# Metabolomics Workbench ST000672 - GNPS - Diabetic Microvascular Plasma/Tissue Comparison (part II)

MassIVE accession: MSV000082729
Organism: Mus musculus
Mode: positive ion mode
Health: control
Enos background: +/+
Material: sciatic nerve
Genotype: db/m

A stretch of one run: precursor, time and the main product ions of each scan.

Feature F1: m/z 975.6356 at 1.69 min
s, over 25%: 496.3366 / 975.6345 | m, 5 to 25%: 522.3478 | w, up to 5%: 184.0738

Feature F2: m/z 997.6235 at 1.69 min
s, over 25%: 518.3200 | m, 5 to 25%: 459.2438 / 544.3332 / 936.4848 | w, up to 5%: 485.2580 / 496.3414 / 875.4222 / 875.4566 / 893.4482 / 979.5409

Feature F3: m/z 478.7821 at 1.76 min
s, over 25%: 88.1157 / 294.2431 / 339.2945 / 434.2545 / 434.2698 / 434.2933

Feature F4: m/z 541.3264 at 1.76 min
s, over 25%: 541.3248 | m, 5 to 25%: 104.1075 / 240.0972 / 339.2855 / 501.2231 / 504.3336 / 504.3493 | w, up to 5%: 133.0862 / 143.1557 / 192.9530 / 281.1808 / 321.2144 / 339.3021 / 445.1939 / 457.1826 / 480.9770 / 481.2200 / 504.2634

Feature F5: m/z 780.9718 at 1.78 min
s, over 25%: 522.3536 | m, 5 to 25%: 104.1070 / 184.0739 / 504.3423 / 522.3846 / 523.3492 / 541.3345 / 780.9781 | w, up to 5%: 502.2766 / 544.3270 / 749.9014

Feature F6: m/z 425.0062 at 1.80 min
s, over 25%: 85.0287 / 133.0874 / 408.3293 | m, 5 to 25%: 73.0701 / 82.0879 / 86.0344 / 97.1023 / 407.3488 | w, up to 5%: 86.0462

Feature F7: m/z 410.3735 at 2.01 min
s, over 25%: 59.0630 / 88.1131 / 369.2051 / 375.2407 / 393.3933 | m, 5 to 25%: 149.0248 / 150.0258

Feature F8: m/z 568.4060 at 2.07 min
s, over 25%: 510.3544 | m, 5 to 25%: 184.0724 / 492.3430 / 568.4072

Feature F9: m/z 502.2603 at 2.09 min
s, over 25%: 441.2048 / 502.2646 | m, 5 to 25%: 443.2563 / 459.2415 | w, up to 5%: 161.9630 / 443.2873

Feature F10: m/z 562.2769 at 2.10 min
s, over 25%: 441.2059 / 502.2549 / 562.2795 | w, up to 5%: 161.9627 / 459.2130

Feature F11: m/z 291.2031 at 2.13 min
s, over 25%: 161.0597 / 179.0697 | m, 5 to 25%: 133.0648

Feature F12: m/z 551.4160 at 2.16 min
s, over 25%: 295.1943 / 464.3092 | m, 5 to 25%: 88.1147 / 292.2985 / 310.3083 / 313.2043 / 390.2678 / 493.3427 | w, up to 5%: 446.2828 / 491.2668 / 534.2911

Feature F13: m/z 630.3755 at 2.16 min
s, over 25%: 502.2629 / 630.3773 | m, 5 to 25%: 471.7365 / 502.7684 / 531.2695 | w, up to 5%: 100.1151 / 119.0862 / 237.1731 / 397.1800 / 589.3997 / 593.1354 / 620.1675

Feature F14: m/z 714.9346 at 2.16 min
s, over 25%: 464.3141 / 714.9354 | m, 5 to 25%: 292.2975 / 310.3139 / 441.2036 / 446.3045 / 459.1965 / 459.2229 / 465.3220 / 502.2509 / 582.2429 / 595.2108 / 613.2196 / 625.2637 / 655.4167 / 656.2646 | w, up to 5%: 311.3191 / 390.2779 / 441.2293 / 564.1967 / 564.2236 / 625.2914 / 631.2303

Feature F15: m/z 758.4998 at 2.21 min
s, over 25%: 441.2067 / 502.2590 / 758.4990

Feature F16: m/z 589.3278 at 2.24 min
s, over 25%: 589.3300 | m, 5 to 25%: 59.0624 / 459.3021 / 469.1615 / 526.2742 / 528.1843 | w, up to 5%: 311.1892 / 333.0202 / 468.1603 / 502.2670 / 526.2499 / 529.2377 / 529.3676 / 571.3536

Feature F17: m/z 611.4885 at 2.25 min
s, over 25%: 295.1939 / 551.4340 | w, up to 5%: 355.2175 / 524.3680 / 611.4871

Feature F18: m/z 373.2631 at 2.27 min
s, over 25%: 295.1942 / 313.3264 / 373.2610 | m, 5 to 25%: 85.0328 / 211.0965 / 246.2226 / 271.9345 / 296.9140 / 338.2806 / 355.2931 / 356.1025 / 356.1191 / 356.1543 | w, up to 5%: 59.0638 / 100.1127 / 271.9510 / 284.2736 / 313.0943 / 314.9126 / 332.0048

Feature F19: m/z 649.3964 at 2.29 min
s, over 25%: 562.4044 / 649.4033 | m, 5 to 25%: 589.1068 / 589.2250 / 589.2593 | w, up to 5%: 59.0614 / 88.1129 / 295.2000 / 319.1849 / 395.3939 / 524.2297 / 587.1473 / 589.3433 / 589.4162 / 647.2941

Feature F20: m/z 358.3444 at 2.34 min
s, over 25%: 256.9631 / 341.0936 | m, 5 to 25%: 59.0634 / 358.3405 | w, up to 5%: 88.1131 / 229.0404

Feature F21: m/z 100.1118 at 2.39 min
s, over 25%: 55.0579 / 83.0880 / 100.1143 | w, up to 5%: 53.0405

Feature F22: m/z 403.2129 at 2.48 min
s, over 25%: 403.2126 | m, 5 to 25%: 284.2630 / 321.2042 | w, up to 5%: 59.0633 / 88.1153 / 111.0119 / 183.0659 / 260.9553 / 342.9601 / 343.2647

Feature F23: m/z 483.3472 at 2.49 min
s, over 25%: 342.3073 / 465.3145 | m, 5 to 25%: 311.3135 / 341.3041 / 422.2704 | w, up to 5%: 286.2797 / 481.7846

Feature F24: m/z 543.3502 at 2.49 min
s, over 25%: 543.3507 | m, 5 to 25%: 395.1673 / 395.1933 / 437.1818 / 483.1052 / 483.1921 | w, up to 5%: 104.1082 / 258.9913 / 395.1456 / 481.2023 / 483.1595

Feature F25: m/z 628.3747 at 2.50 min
s, over 25%: 544.3403 / 546.3570 / 592.3666 / 628.3749 | m, 5 to 25%: 276.0638 / 465.2408 / 487.2995 / 574.3374 / 610.3535 / 610.3797 | w, up to 5%: 122.0684 / 220.0327 / 355.0625 / 465.2143 / 465.2737 / 466.3337 / 487.2738 / 566.1457 / 568.2634

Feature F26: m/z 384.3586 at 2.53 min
s, over 25%: 59.0630 | m, 5 to 25%: 81.0711 / 88.1148 / 100.1186 / 121.0618 / 199.0713 / 227.1322 / 255.1113 / 255.1242 / 260.0113 / 282.1588 / 288.9265 / 297.1953 / 297.2294 / 323.9924 / 325.1328 / 367.2046 / 367.2615 | w, up to 5%: 73.0290 / 88.1075 / 193.0899 / 196.1458 / 197.1473 / 214.1516 / 297.1613 / 339.2237 / 349.0222 / 366.2923

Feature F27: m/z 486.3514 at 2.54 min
s, over 25%: 443.2502 / 486.3514 | m, 5 to 25%: 88.1127 / 366.2518 / 469.1912 | w, up to 5%: 194.9941 / 428.3826

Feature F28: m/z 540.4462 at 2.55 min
s, over 25%: 523.4250 / 540.4426 | m, 5 to 25%: 133.0894 / 480.1965 | w, up to 5%: 88.1139 / 177.1217 / 285.2731 / 327.1950 / 327.2090 / 425.4191 / 523.2894

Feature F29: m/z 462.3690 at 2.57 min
s, over 25%: 184.0736 / 462.3630 | m, 5 to 25%: 88.1146 / 124.9999 / 313.0066 / 341.0192 / 429.0835 / 429.1047 / 445.1095 / 445.1316 | w, up to 5%: 86.0965 / 308.3074 / 325.0016 / 355.0958 / 399.2990 / 445.1999 / 445.3391

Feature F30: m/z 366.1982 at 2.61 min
s, over 25%: 88.1127 / 279.0914 / 366.1927 | m, 5 to 25%: 201.0504 | w, up to 5%: 201.0378 / 209.8735 / 324.2446

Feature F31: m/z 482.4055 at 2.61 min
s, over 25%: 341.3026 / 482.4063 | m, 5 to 25%: 89.0635 / 283.1752 / 310.3087 / 421.2713 / 464.3069 / 464.3271 / 465.3764 | w, up to 5%: 71.0882 / 155.0207 / 239.1492 / 256.9983

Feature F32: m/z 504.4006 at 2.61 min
s, over 25%: 504.4028 | m, 5 to 25%: 443.2617 / 461.2622 | w, up to 5%: 85.0274 / 383.2640 / 443.2262

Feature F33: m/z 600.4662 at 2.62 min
s, over 25%: 600.4626 | m, 5 to 25%: 415.2561 / 583.4326 | w, up to 5%: 89.0621 / 133.0867 / 177.1110 / 184.0716 / 209.0768 / 221.1369 / 327.1956 / 371.2230 / 458.3363 / 477.2159 / 540.1531

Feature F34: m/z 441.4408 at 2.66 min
s, over 25%: 88.1131 / 441.4473 | m, 5 to 25%: 321.2082 / 321.2166 / 381.2226

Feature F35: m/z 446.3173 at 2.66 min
s, over 25%: 297.2831 | m, 5 to 25%: 59.0611 / 446.3166

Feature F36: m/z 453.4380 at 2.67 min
s, over 25%: 436.3634 / 453.4378 | m, 5 to 25%: 88.1153 / 100.1107 / 239.1529 / 240.1580 / 354.3236 / 391.2135 | w, up to 5%: 71.0896

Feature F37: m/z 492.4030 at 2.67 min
s, over 25%: 102.1289 / 363.1695 / 475.2911 | m, 5 to 25%: 214.1505 / 251.0454 / 307.1063 / 307.1162 / 411.0850 / 419.2199 / 419.2315 / 432.2406 / 433.2653 / 434.2353 | w, up to 5%: 100.1183

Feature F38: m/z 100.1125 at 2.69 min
s, over 25%: 55.0577 / 83.0871 / 100.1143 | m, 5 to 25%: 53.0421 | w, up to 5%: 58.0683

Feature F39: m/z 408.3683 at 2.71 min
s, over 25%: 149.0232 / 348.2158 / 391.2856 / 391.3416 / 408.3658 | m, 5 to 25%: 71.0901 / 88.1135 / 89.0622 / 121.0292 / 167.0330 / 195.1296 / 238.1564 / 251.0405 / 279.1633 / 307.1881 / 366.2137 | w, up to 5%: 113.1346 / 195.1186 / 237.1012 / 391.3670

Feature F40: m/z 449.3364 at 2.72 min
s, over 25%: 59.0625 / 449.3375 | m, 5 to 25%: 178.0621 / 231.1490 / 348.2022 / 376.3385 / 389.3355 | w, up to 5%: 100.1129 / 155.1124 / 166.0832 / 188.1142
